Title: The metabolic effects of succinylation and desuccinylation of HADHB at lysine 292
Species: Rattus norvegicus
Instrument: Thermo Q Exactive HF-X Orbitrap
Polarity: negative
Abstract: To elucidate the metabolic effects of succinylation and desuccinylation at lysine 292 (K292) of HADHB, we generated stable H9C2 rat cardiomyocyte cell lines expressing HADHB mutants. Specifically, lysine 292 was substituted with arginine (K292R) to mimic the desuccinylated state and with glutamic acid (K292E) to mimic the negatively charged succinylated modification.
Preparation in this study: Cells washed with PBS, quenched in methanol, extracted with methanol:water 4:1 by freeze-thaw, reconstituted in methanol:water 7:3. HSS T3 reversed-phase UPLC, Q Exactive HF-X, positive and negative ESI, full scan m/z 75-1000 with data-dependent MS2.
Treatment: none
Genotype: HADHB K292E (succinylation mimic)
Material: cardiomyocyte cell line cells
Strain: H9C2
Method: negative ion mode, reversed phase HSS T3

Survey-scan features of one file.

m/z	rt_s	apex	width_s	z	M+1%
300.9713	245	3.6e6	5	-	-
354.9574	245	2.9e6	5	-	-
249.9867	245	1.9e6	5	-	-
580.9664	245	1.4e6	3	-	-
382.9750	245	1.3e6	5	-	-
398.9471	245	9.6e5	4	-	-
193.0496	245	8.5e5	9	-	-
227.0922	245	8.0e5	5	-	-
256.9829	245	6.6e5	4	-	-
314.9667	246	3.4e6	6	-	-
248.9786	246	3.2e6	5	-	-
558.9861	246	3.0e6	5	-	-
294.9552	246	2.0e6	8	-	-
90.0337	246	1.9e6	7	-	-
219.0223	246	1.4e6	5	-	-
250.9948	246	1.3e6	5	-	-
316.9625	246	1.1e6	5	-	-
341.9848	246	7.7e5	5	-	-
180.9883	246	7.2e5	8	-	-
122.0056	246	5.7e5	3	-	-
239.0594	247	2.9e6	8	-	-
242.0391	247	2.1e6	5	-	-
250.1441	247	1.0e6	122	-	-
185.1541	247	8.3e5	71	-	-
240.0426	248	5.6e6	5	-	-
203.0140	248	2.4e6	8	-	-
223.0284	248	1.3e6	4	-	-
285.0745	249	3.0e6	6	-	-
223.0741	249	2.3e6	6	-	-
269.2486	249	1.1e6	59	-	-
94.9793	249	9.4e5	7	-	-
112.0506	249	5.4e6	340	-	-
384.0491	249	3.1e6	6	-	-
307.0565	249	2.4e6	4	-	-
353.1154	249	2.4e6	5	-	-
149.0754	249	1.9e6	7	-	-
298.1471	249	1.7e6	4	-	-
139.0390	249	1.6e6	5	-	-
126.0407	250	3.3e6	7	-	-
106.9796	250	1.1e6	16	-	-
